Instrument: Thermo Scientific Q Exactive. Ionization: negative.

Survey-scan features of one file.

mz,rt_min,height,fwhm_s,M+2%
97.066,6.89,2.9e5,23,-
305.161,6.89,2.6e5,5,-
604.997,6.89,2.2e5,5,-
483.320,6.89,1.9e5,18,-
100.004,6.89,1.9e5,7,-
605.324,6.89,1.9e5,4,-
542.494,6.90,3.1e5,21,-
571.290,6.90,2.9e5,4,-
587.995,6.90,2.3e5,4,-
480.657,6.90,4.0e5,50,-
481.989,6.90,3.7e5,24,-
410.985,6.91,8.6e5,86,-
302.982,6.91,6.8e5,54,-
380.489,6.91,4.1e5,23,-
514.994,6.91,3.6e5,62,-
569.995,6.91,2.7e5,3,-
229.108,6.91,2.3e5,10,-
141.030,6.91,1.9e5,13,-
70.965,6.91,2.6e5,13,-
597.495,6.91,2.5e5,30,-
493.485,6.91,2.4e5,28,-
299.223,6.91,2.2e5,6,-
72.963,6.91,2.2e5,13,-
231.078,6.92,2.9e5,4,-
545.490,6.92,2.1e5,18,-
500.988,6.92,4.8e5,11,-
553.325,6.92,3.5e5,9,-
804.002,6.93,2.0e5,22,-
332.479,6.93,6.0e5,81,-
445.322,6.93,5.6e5,86,-
488.493,6.94,7.0e5,96,-
551.994,6.94,4.8e5,62,-
606.994,6.94,2.3e5,14,-
661.328,6.94,2.1e5,12,-
873.341,6.94,1.9e5,18,-
430.316,6.94,1.8e5,10,-
551.328,6.94,4.3e5,49,-
839.338,6.94,3.6e5,11,-
353.988,6.95,8.6e5,92,-
300.985,6.95,4.6e5,20,-
840.003,6.95,4.5e5,10,-
513.996,6.95,4.2e5,71,-
801.340,6.95,3.1e5,9,-
605.662,6.95,2.8e5,12,-
479.326,6.95,2.5e5,17,-
586.663,6.95,1.9e5,3,-
464.987,6.95,1.5e6,87,-
435.489,6.95,7.8e5,95,-
694.667,6.95,6.5e5,14,-
146.967,6.95,5.9e5,65,-
444.656,6.95,5.1e5,65,-
487.494,6.95,4.1e5,82,-
784.338,6.95,4.0e5,6,-
640.998,6.95,3.2e5,15,-
518.656,6.95,2.7e5,12,-
553.991,6.95,2.6e5,7,-
464.321,6.95,2.5e5,39,-
787.000,6.95,2.1e5,8,-
549.996,6.95,2.0e5,12,-
834.678,6.95,1.9e5,13,-
91.967,6.96,1.1e6,80,-
305.977,6.96,9.9e5,65,-
489.491,6.96,9.7e5,70,-
498.325,6.96,9.3e5,87,-
276.480,6.96,5.6e5,25,-
837.341,6.96,5.4e5,10,-
552.660,6.96,4.6e5,12,-
178.051,6.96,4.1e5,7,-
447.319,6.96,3.9e5,5,-
783.672,6.96,3.8e5,11,-
692.670,6.96,2.8e5,13,-
541.496,6.96,2.0e5,32,-
141.029,6.96,1.9e5,3,-
299.986,6.96,1.4e6,79,-
327.486,6.96,1.3e6,99,-
463.988,6.96,1.1e6,82,-
515.993,6.96,1.0e6,87,-
436.488,6.96,8.8e5,83,-
384.483,6.96,8.0e5,81,-
500.322,6.96,6.8e5,76,-
438.485,6.96,5.5e5,51,-
434.491,6.96,5.4e5,32,-
694.002,6.96,5.2e5,81,-
836.009,6.96,5.1e5,12,-
516.658,6.96,5.0e5,73,-
492.487,6.96,4.4e5,49,-
446.653,6.96,4.3e5,63,-
428.985,6.96,3.7e5,26,-
479.991,6.96,3.6e5,9,-
326.488,6.96,3.3e5,36,-
659.332,6.96,3.2e5,23,-
405.992,6.96,3.2e5,33,-
412.982,6.96,3.0e5,21,-
595.497,6.96,2.8e5,12,-
408.655,6.96,2.7e5,10,-
514.661,6.96,2.7e5,12,-
172.098,6.96,2.6e5,19,-
360.977,6.96,2.2e5,22,-
433.492,6.96,2.1e5,25,-
554.657,6.96,2.1e5,28,-
676.334,6.96,2.1e5,7,-
386.480,6.96,2.0e5,34,-
391.653,6.96,1.9e5,20,-
357.982,6.97,1.3e6,93,-
460.993,6.97,1.3e6,89,-
358.980,6.97,1.1e6,63,-
411.984,6.97,1.1e6,61,-
408.988,6.97,1.0e6,74,-
275.481,6.97,5.9e5,50,-
445.988,6.97,5.1e5,82,-
443.991,6.97,4.1e5,10,-
515.327,6.97,3.9e5,28,-
277.478,6.97,3.6e5,23,-
543.493,6.97,3.3e5,33,-
304.979,6.97,3.2e5,14,-
501.654,6.97,3.1e5,7,-
623.997,6.97,2.8e5,52,-
425.657,6.97,2.8e5,8,-
518.989,6.97,2.7e5,35,-
570.993,6.97,2.6e5,13,-
333.477,6.97,2.4e5,11,-
461.658,6.97,2.3e5,10,-
606.330,6.97,2.2e5,14,-
677.000,6.97,2.2e5,9,-
486.496,6.97,1.8e5,45,-
178.950,6.98,2.7e5,13,-
459.994,6.98,2.4e5,32,-
383.485,6.99,1.2e6,84,-
498.991,6.99,1.1e6,96,-
499.657,6.99,9.5e5,86,-
110.917,6.99,7.0e5,77,-
352.989,6.99,5.4e5,58,-
285.208,6.99,4.4e5,7,-
274.483,6.99,3.4e5,64,-
410.652,6.99,3.1e5,9,-
498.263,6.99,2.7e5,10,-
782.340,6.99,2.5e5,50,-
786.334,6.99,2.4e5,11,-
307.974,6.99,2.3e5,48,-
840.669,6.99,2.0e5,11,-
142.918,6.99,1.9e5,39,-
382.486,6.99,1.1e6,83,-
461.991,6.99,1.1e6,81,-
426.988,6.99,5.5e5,59,-
800.673,6.99,2.7e5,12,-
838.506,6.99,1.8e5,7,-
458.996,7.00,3.0e5,22,-
462.324,7.00,2.9e5,20,-
544.491,7.00,2.9e5,19,-
622.000,7.00,2.3e5,19,-
411.318,7.00,2.1e5,25,-
639.667,7.00,1.9e5,13,-
331.480,7.00,1.4e6,89,-
199.970,7.00,1.3e6,92,-
127.943,7.00,1.1e6,74,-
381.488,7.00,8.9e5,80,-
517.990,7.00,8.4e5,82,-
497.659,7.00,7.9e5,11,-
695.333,7.00,5.7e5,63,-
838.672,7.00,4.0e5,87,-
519.987,7.00,2.9e5,54,-
596.496,7.00,2.9e5,27,-
802.671,7.00,2.9e5,11,-
766.670,7.00,2.7e5,10,-
731.999,7.00,2.4e5,13,-
764.672,7.00,2.1e5,8,-
589.327,7.00,2.1e5,22,-
158.082,7.01,1.0e6,20,-
252.974,7.01,6.0e5,71,-
203.042,7.01,5.0e5,12,-
836.675,7.01,5.0e5,8,-
783.006,7.01,4.2e5,8,98
127.017,7.01,3.3e5,98,-
406.991,7.01,3.3e5,32,-
550.663,7.01,3.1e5,12,-
429.651,7.01,2.5e5,48,-
697.995,7.01,2.2e5,10,-
944.013,7.01,2.1e5,7,-
692.005,7.01,1.8e5,26,-
71.014,7.01,5.9e5,23,-
103.023,7.01,5.8e5,14,-
946.010,7.01,2.1e5,10,-
141.030,7.01,2.0e5,5,-
321.238,7.01,1.9e5,14,-
437.487,7.02,7.9e5,85,-
491.488,7.02,7.5e5,38,-
385.482,7.02,4.8e5,59,-
413.981,7.02,2.9e5,33,-
439.484,7.02,2.9e5,12,-
70.965,7.02,2.8e5,5,-
568.996,7.02,2.7e5,21,-
659.998,7.02,2.7e5,31,-
730.003,7.02,2.6e5,4,-
660.663,7.02,2.4e5,8,-
72.963,7.02,2.3e5,5,-
143.028,7.02,2.0e5,5,-
251.069,7.02,1.9e5,8,-
407.990,7.02,1.3e6,86,-
490.490,7.02,9.1e5,83,-
319.241,7.02,6.2e5,13,-
466.984,7.02,5.8e5,67,-
695.999,7.02,5.7e5,5,-
465.985,7.02,5.3e5,42,-
464.302,7.02,5.0e5,9,-
426.323,7.02,5.0e5,4,-
481.324,7.02,3.9e5,9,-
359.979,7.02,3.5e5,12,-
697.330,7.02,3.1e5,10,-
785.669,7.02,2.6e5,7,-
443.325,7.02,2.5e5,9,-
112.999,7.02,2.5e5,22,-
767.335,7.02,2.4e5,13,-
598.493,7.02,2.3e5,22,-
622.998,7.02,2.2e5,9,-
291.210,7.03,3.9e5,13,-
161.022,7.03,2.0e5,11,-
159.086,7.03,9.8e5,24,-
159.025,7.03,6.1e5,11,-
121.033,7.03,3.5e5,8,-
139.043,7.03,3.2e5,10,-
105.019,7.03,2.6e5,15,-
642.996,7.03,2.1e5,41,-
131.035,7.04,1.4e6,18,-
164.012,7.04,3.1e5,11,-
127.017,7.04,2.9e5,2,-
640.332,7.04,2.3e5,8,-
94.991,7.04,2.3e5,16,-
145.070,7.04,5.5e5,21,-
102.020,7.04,5.0e5,15,-
147.049,7.04,3.4e5,11,-
146.046,7.04,3.3e5,14,-
105.030,7.04,1.8e5,13,-
146.028,7.04,1.8e5,8,-
144.030,7.05,1.0e6,16,-
165.032,7.05,2.3e5,8,-
157.051,7.05,3.7e5,26,-
193.070,7.05,3.1e5,14,-
223.038,7.05,2.6e5,9,-
122.045,7.05,2.4e5,17,-
102.028,7.05,1.9e5,9,-
137.001,7.06,2.0e5,6,-
121.033,7.06,2.5e5,4,-
215.093,7.07,5.7e5,37,-
144.067,7.07,5.4e5,16,-
187.098,7.08,6.5e5,29,-
216.981,7.08,5.4e5,10,-
198.954,7.09,5.4e5,10,-
208.065,7.09,4.6e5,8,-
117.056,7.09,3.7e5,35,-
161.045,7.09,2.7e5,19,-
200.932,7.09,2.6e5,17,-
146.054,7.09,2.6e5,10,-
213.077,7.09,2.1e5,25,-
159.066,7.10,8.5e5,35,-
90.011,7.11,2.5e5,17,-
88.004,7.11,9.1e5,27,-
173.082,7.11,5.5e5,22,-
100.040,7.11,3.2e5,18,-
171.066,7.11,2.9e5,33,-
332.916,7.11,2.0e5,9,-
148.864,7.12,3.2e5,11,-
127.040,7.12,6.9e5,20,-
108.902,7.12,3.3e5,19,-
144.870,7.13,1.0e6,12,-
146.867,7.13,9.3e5,12,-
96.922,7.13,9.1e5,27,-
130.957,7.13,8.1e5,197,-
99.009,7.13,5.7e5,7,-
330.919,7.13,4.9e5,9,-
312.909,7.13,2.2e5,7,-
110.899,7.13,2.1e5,18,-
77.015,7.13,1.1e6,28,-
128.892,7.13,3.4e5,8,-
252.942,7.14,3.5e5,9,-
74.024,7.14,3.1e5,5,-
208.935,7.14,9.4e5,4,-
90.019,7.14,6.1e5,36,-
317.162,7.14,5.6e5,9,-
132.954,7.14,3.4e5,41,-
130.889,7.14,3.3e5,9,-
150.056,7.15,5.0e5,12,-
210.932,7.15,4.0e5,6,-
72.993,7.15,2.2e5,77,-
87.009,7.15,1.6e6,46,-
98.025,7.15,5.1e5,30,-
171.103,7.15,4.3e5,61,-
206.040,7.15,2.2e5,7,-
170.911,7.15,1.9e5,7,-
168.914,7.16,2.7e5,10,-
227.087,7.16,2.7e5,41,-
263.114,7.16,2.4e5,6,-
174.964,7.16,2.3e5,7,-
126.905,7.16,2.2e5,2,-
142.051,7.16,1.9e5,25,-
256.040,7.16,8.5e5,8,-
155.911,7.16,5.6e5,7,-
105.038,7.16,5.6e5,47,-
281.249,7.16,5.0e5,65,-
247.082,7.16,3.7e5,12,-
137.024,7.16,3.1e5,63,-
168.832,7.16,2.9e5,6,-
131.071,7.16,2.5e5,76,-
175.025,7.16,2.4e5,10,-
163.840,7.16,2.2e5,7,-
292.017,7.16,1.8e5,7,-
166.835,7.17,7.1e5,6,-
235.072,7.17,4.0e5,5,-
112.040,7.17,3.1e5,33,-
220.971,7.17,2.2e5,7,-
165.837,7.17,2.0e5,6,-
204.043,7.18,6.4e5,8,-
227.093,7.18,3.0e5,14,-
152.884,7.18,2.5e5,14,-
192.959,7.18,6.8e5,34,-
272.035,7.18,3.4e5,6,-
150.887,7.18,2.6e5,17,-
185.082,7.18,2.5e5,26,-
329.990,7.18,2.5e5,7,-
276.978,7.18,2.1e5,7,-
319.140,7.19,4.0e5,8,-
327.993,7.19,3.4e5,7,-
263.097,7.19,2.6e5,23,-
128.999,7.19,2.5e5,15,-
194.956,7.19,2.2e5,34,-
261.055,7.19,7.6e5,8,-
304.150,7.19,6.6e5,9,-
322.077,7.19,2.9e5,6,-
225.026,7.19,1.8e5,7,-
273.067,7.21,9.2e5,7,-
214.072,7.21,7.7e5,7,-
224.068,7.21,6.7e5,11,-
94.965,7.21,6.1e5,24,-
167.066,7.21,5.1e5,68,-
157.908,7.21,4.4e5,7,-
250.049,7.21,2.8e5,6,-
217.072,7.21,2.8e5,16,-
166.051,7.21,2.5e5,26,-
293.014,7.21,2.0e5,7,-
96.962,7.21,2.0e5,12,-
243.124,7.21,1.9e5,24,-
241.108,7.21,1.8e5,21,-
309.043,7.21,9.9e5,6,37
118.969,7.21,8.4e5,27,-
97.029,7.21,6.7e5,10,-
215.056,7.21,6.2e5,9,-
191.020,7.21,4.5e5,12,-
157.087,7.21,4.2e5,28,-
339.123,7.21,2.7e5,7,-
257.103,7.21,2.7e5,16,-
228.088,7.21,2.1e5,8,-
218.034,7.21,1.9e5,13,-
243.062,7.22,8.8e5,11,-
279.233,7.22,4.8e5,55,-
130.023,7.22,3.9e5,13,-
287.187,7.22,2.3e5,7,-
132.012,7.22,1.3e6,14,-
74.024,7.22,3.6e5,5,-
194.046,7.22,2.9e5,10,-
121.944,7.22,2.9e5,45,-
234.048,7.22,2.8e5,11,-
225.017,7.22,2.5e5,6,-
195.007,7.22,2.4e5,7,-
259.119,7.22,2.4e5,12,-
297.032,7.22,2.3e5,6,-
112.988,7.22,2.2e5,16,-
341.033,7.22,2.1e5,7,-
305.057,7.22,2.0e5,8,-
148.040,7.22,1.9e5,19,-
258.055,7.23,1.6e6,11,-
182.930,7.23,1.4e6,8,-
294.032,7.23,1.1e6,9,36
85.029,7.23,8.9e5,14,-
99.009,7.23,8.1e5,23,-
221.034,7.23,7.8e5,11,-
173.009,7.23,5.9e5,16,-
111.020,7.23,5.3e5,27,-
229.072,7.23,3.8e5,15,-
246.056,7.23,3.7e5,21,-
201.077,7.23,3.6e5,24,-
135.045,7.23,2.8e5,123,-
183.061,7.23,2.7e5,23,-
299.187,7.23,2.6e5,9,-
200.093,7.23,2.4e5,9,-
192.030,7.23,2.2e5,12,-
175.001,7.23,2.1e5,7,-
257.140,7.23,2.1e5,13,-
119.947,7.23,7.9e5,47,-
257.176,7.23,7.8e5,10,-
187.061,7.23,5.5e5,18,-
173.004,7.23,4.6e5,14,-
259.155,7.23,4.5e5,19,-
203.056,7.23,2.4e5,15,-
226.012,7.24,1.0e6,14,35
136.892,7.24,6.0e5,25,-
217.108,7.24,2.3e5,23,-
175.061,7.24,2.2e5,17,-
184.927,7.24,6.6e5,7,-
366.142,7.24,6.5e5,6,-
285.171,7.24,2.3e5,13,-
253.032,7.24,2.1e5,21,-
